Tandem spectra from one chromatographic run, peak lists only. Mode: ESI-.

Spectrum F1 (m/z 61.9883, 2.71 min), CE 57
61.9883 (999)

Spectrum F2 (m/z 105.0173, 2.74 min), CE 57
54.0465 (112), 59.9964 (999), 68.6605 (121), 83.6333 (119), 83.9808 (140)

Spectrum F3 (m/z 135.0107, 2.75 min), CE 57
87.4793 (999), 116.7881 (942), 130.6746 (916)

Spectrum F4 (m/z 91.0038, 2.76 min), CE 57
53.8401 (827), 75.3630 (999), 84.1454 (965)

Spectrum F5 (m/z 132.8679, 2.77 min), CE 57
74.9726 (14), 118.8453 (14), 132.8680 (999)

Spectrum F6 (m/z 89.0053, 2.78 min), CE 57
89.0245 (999)

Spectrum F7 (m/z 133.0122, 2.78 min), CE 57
58.8864 (821), 76.5136 (762), 86.4336 (801), 104.9089 (820), 112.2398 (879), 118.4358 (999)

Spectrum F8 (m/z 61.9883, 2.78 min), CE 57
61.9883 (999)

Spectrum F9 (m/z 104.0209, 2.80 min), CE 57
55.0047 (404), 72.0092 (999), 80.8218 (403), 93.5003 (446), 100.2614 (475)

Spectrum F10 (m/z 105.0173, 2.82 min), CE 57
59.1793 (103), 59.9964 (999), 67.8845 (114), 71.6654 (118), 85.9778 (107), 100.2694 (124)

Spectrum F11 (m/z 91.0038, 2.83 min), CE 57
72.9049 (999), 75.3805 (951)

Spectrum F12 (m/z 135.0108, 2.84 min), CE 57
50.4372 (773), 51.4924 (698), 92.3540 (969), 92.6805 (827), 114.8640 (723), 118.4277 (999), 119.3730 (787), 133.4381 (735)

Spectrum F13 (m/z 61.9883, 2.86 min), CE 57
61.9883 (999)

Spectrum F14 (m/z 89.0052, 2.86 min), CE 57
56.8187 (999), 60.3014 (941)

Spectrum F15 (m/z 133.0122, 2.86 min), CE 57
55.5562 (372), 58.6698 (342), 80.9653 (999)

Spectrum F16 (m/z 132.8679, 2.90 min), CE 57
105.8492 (15), 132.8679 (999)

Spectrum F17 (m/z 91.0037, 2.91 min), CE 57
64.1279 (952), 69.9209 (999)

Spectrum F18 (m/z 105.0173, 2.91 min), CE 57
56.8947 (99), 59.9964 (999), 63.0167 (109), 66.8915 (94)

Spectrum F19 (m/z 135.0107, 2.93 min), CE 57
53.3890 (853), 67.7132 (879), 74.7690 (999), 84.7658 (779)

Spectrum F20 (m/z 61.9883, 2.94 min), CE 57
61.9883 (999)

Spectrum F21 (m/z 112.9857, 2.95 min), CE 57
68.9958 (999), 112.9855 (39)

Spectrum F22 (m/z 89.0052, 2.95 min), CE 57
74.5773 (999)

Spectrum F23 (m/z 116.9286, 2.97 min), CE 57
73.0295 (633), 99.0087 (56), 99.9258 (687), 100.9257 (29), 116.9285 (999)

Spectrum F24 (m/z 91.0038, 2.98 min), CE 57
60.0643 (895), 62.5737 (871), 68.3876 (934), 74.9804 (999)

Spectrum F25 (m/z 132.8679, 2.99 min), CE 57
84.0742 (15), 97.1977 (14), 125.9164 (17), 132.8679 (999)

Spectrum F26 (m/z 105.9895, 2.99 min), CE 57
59.9964 (999), 64.9250 (46), 75.7892 (49), 83.2215 (46), 105.9894 (118)

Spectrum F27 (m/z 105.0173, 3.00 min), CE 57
59.9965 (999), 61.6939 (111), 94.0875 (118), 102.0463 (132)

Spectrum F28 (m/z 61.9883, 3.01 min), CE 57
61.9883 (999)

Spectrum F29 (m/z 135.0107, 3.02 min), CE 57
83.9809 (999)

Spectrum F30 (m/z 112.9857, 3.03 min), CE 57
68.9958 (999), 112.9857 (36)

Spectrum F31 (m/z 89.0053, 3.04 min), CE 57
63.4588 (999), 67.1071 (999), 67.2771 (983)

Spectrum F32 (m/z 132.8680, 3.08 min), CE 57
55.5580 (13), 57.3686 (14), 59.1355 (17), 59.2400 (13), 59.2830 (15), 74.0097 (16), 132.8679 (999)

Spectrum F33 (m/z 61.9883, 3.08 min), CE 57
61.9883 (999)

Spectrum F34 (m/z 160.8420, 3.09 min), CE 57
61.9883 (38), 99.9257 (101), 110.9723 (21), 116.9285 (426), 142.9247 (70), 160.8422 (999)

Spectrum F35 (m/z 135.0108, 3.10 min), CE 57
52.1110 (912), 61.3466 (943), 67.8136 (999), 68.5167 (902), 81.9865 (957), 85.4628 (982), 118.4818 (890)

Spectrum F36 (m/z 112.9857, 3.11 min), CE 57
68.9958 (999), 112.9856 (44)

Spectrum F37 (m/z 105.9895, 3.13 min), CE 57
59.9964 (999), 83.9812 (61), 99.8927 (49), 105.9897 (114)

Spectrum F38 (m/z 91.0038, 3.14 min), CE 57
67.0296 (999), 74.0958 (940)

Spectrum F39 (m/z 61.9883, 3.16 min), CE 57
61.9883 (999)

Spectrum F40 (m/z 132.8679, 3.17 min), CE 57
60.0501 (15), 104.9062 (17), 132.8679 (999)

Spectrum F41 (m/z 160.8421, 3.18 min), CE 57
61.9882 (35), 99.9260 (62), 116.9286 (330), 142.9245 (61), 160.8422 (999)

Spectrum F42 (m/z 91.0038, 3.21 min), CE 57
57.7570 (827), 60.0667 (854), 63.5196 (864), 82.1178 (999)

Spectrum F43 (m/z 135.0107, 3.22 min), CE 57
50.9126 (999), 70.2859 (938)

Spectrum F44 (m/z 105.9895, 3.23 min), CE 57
51.9060 (35), 59.9964 (999), 87.1075 (39), 105.9891 (113)

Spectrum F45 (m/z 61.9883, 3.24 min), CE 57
61.9883 (999)

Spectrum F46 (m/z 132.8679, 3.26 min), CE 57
50.0174 (15), 120.2480 (16), 132.8679 (999)

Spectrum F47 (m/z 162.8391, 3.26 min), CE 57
61.9882 (89), 66.0097 (29), 87.0438 (23), 116.9287 (27), 118.9918 (22), 162.8392 (999)

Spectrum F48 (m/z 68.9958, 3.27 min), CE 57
54.1340 (32), 60.0842 (25), 64.7533 (28), 68.9957 (999)

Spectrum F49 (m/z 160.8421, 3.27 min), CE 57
61.9883 (24), 99.9259 (66), 105.0842 (19), 116.9286 (302), 142.9251 (53), 160.8423 (999)

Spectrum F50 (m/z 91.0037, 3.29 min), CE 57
54.3353 (869), 61.4866 (845), 72.0679 (851), 84.6319 (999)

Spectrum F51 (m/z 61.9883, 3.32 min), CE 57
61.9883 (999)

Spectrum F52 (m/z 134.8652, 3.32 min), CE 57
60.0354 (12), 104.9102 (16), 134.8654 (999)

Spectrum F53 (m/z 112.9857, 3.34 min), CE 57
68.9958 (999), 112.9860 (33)

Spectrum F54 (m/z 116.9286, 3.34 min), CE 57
73.0295 (637), 99.0088 (60), 99.9259 (684), 100.9258 (35), 116.9286 (999)

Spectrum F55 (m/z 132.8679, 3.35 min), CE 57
50.8849 (13), 52.3611 (14), 68.7248 (17), 70.3890 (12), 93.5752 (15), 107.6550 (20), 132.8679 (999)

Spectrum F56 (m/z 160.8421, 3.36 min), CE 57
56.0397 (20), 61.9884 (38), 99.9261 (70), 116.9286 (269), 142.9250 (49), 160.8422 (999)

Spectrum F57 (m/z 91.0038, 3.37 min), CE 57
81.8195 (999), 83.9858 (947)

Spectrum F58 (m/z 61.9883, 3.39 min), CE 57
61.9883 (999)

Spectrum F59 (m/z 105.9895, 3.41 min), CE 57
59.9965 (999), 64.3051 (42), 105.9893 (136)

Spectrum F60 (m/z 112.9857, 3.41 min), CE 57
68.9958 (999), 112.9857 (35)

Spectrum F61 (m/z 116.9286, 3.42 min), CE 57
73.0295 (562), 99.0090 (64), 99.9258 (767), 100.9259 (40), 116.9286 (999)

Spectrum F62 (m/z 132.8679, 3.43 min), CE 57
59.0136 (21), 76.0269 (14), 103.1020 (15), 115.9209 (18), 132.8680 (999)

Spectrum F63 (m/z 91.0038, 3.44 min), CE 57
58.1041 (937), 59.3224 (840), 72.3338 (999)

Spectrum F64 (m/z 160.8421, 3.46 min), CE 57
61.9881 (30), 99.9258 (32), 116.9286 (260), 142.9253 (31), 160.8421 (999)

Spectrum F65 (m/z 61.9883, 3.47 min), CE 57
61.9883 (999)

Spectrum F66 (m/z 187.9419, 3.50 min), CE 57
61.9883 (400), 99.9259 (179), 115.9207 (71), 116.9284 (34), 141.8681 (649), 159.8788 (999)

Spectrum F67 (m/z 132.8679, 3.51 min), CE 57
52.0273 (15), 91.0013 (14), 91.1076 (13), 104.9059 (16), 132.8680 (999)

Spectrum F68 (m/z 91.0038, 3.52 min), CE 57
52.7843 (882), 62.4292 (882), 62.6968 (979), 83.9853 (999)

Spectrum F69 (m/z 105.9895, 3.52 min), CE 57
59.9964 (999), 64.4512 (39), 69.7235 (37), 72.6215 (38), 105.9893 (131)

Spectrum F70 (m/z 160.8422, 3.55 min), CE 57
61.9884 (21), 78.0157 (17), 99.9261 (52), 116.9286 (199), 127.8387 (17), 142.9247 (33), 160.8422 (999)

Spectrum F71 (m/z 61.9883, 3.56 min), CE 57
61.9883 (999)

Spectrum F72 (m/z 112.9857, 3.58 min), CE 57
68.9958 (999), 112.9857 (31)

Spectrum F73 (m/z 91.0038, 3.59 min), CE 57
54.6041 (805), 68.1739 (999), 86.2213 (804)

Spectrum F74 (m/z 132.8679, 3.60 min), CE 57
115.9201 (15), 132.8679 (999)

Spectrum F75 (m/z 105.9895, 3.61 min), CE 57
59.9964 (999), 60.8930 (35), 62.7109 (41), 82.8537 (37), 94.6953 (50), 105.9894 (144)

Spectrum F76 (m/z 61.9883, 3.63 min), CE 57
61.9883 (999)

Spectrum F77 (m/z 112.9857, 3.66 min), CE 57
68.9958 (999), 112.9860 (34)

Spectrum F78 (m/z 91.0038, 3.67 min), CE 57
52.2036 (788), 62.1639 (999), 66.5229 (843), 67.4791 (826), 75.7988 (873)

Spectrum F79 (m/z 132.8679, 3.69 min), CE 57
54.7266 (14), 59.0944 (14), 62.2048 (14), 63.7605 (13), 100.1915 (15), 115.9209 (13), 132.8679 (999)

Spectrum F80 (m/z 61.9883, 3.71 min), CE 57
61.9883 (999)

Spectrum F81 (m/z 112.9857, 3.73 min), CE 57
68.9958 (999), 112.9857 (46)

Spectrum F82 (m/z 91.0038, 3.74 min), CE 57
51.4330 (822), 52.3091 (817), 76.8761 (919), 77.0569 (999)

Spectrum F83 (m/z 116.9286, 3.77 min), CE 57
73.0295 (999), 99.0088 (106), 99.9259 (138), 116.9286 (229)

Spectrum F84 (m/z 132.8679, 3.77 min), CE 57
59.7777 (16), 111.2050 (16), 132.8679 (999)

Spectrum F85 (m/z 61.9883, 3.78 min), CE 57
61.9883 (999)

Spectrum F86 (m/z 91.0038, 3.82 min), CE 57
75.1032 (912), 83.9850 (999)

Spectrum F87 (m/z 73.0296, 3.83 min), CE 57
57.3146 (142), 57.8028 (157), 58.1709 (187), 70.0176 (135), 73.0296 (999)

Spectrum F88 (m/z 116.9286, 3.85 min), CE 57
73.0295 (999), 99.0089 (110), 99.9259 (500), 116.9286 (624)

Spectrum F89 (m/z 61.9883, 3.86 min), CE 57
61.9883 (999)

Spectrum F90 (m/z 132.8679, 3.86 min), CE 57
60.0358 (16), 77.0880 (18), 115.9207 (20), 132.8679 (999)

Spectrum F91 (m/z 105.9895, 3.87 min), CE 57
56.8143 (35), 59.9964 (999), 61.9195 (38), 105.9893 (98)

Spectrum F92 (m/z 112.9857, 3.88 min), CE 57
68.9958 (999), 112.9858 (42)

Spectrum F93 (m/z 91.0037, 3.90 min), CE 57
51.9710 (826), 86.8617 (999)

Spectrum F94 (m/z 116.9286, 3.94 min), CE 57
73.0295 (839), 99.0088 (68), 99.9259 (662), 100.9260 (32), 116.9286 (999)

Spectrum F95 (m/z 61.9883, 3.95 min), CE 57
61.9883 (999)

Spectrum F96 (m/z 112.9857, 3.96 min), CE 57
68.9958 (999), 112.9855 (39)

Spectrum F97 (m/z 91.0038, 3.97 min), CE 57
52.2937 (999), 68.3785 (853)

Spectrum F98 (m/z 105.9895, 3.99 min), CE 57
55.4081 (34), 59.9964 (999), 105.9894 (83)

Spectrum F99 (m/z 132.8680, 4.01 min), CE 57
107.1378 (19), 126.8664 (17), 132.8679 (999)

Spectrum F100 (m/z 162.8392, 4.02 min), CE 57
61.9884 (103), 91.9244 (20), 116.8427 (19), 116.9286 (27), 162.8392 (999)

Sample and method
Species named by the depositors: Eggerthella lenta
MS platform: Thermo Q Exactive HF hybrid Orbitrap
Run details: time point: TP3; time: 44; chromatography: HILIC; ACQUITY UPLC BEH Amide (150 x 2.1mm,1.7um); sample: HR_2243_TP3i_1; material: Bacterial culture supernatant; arg group: HR
Dataset: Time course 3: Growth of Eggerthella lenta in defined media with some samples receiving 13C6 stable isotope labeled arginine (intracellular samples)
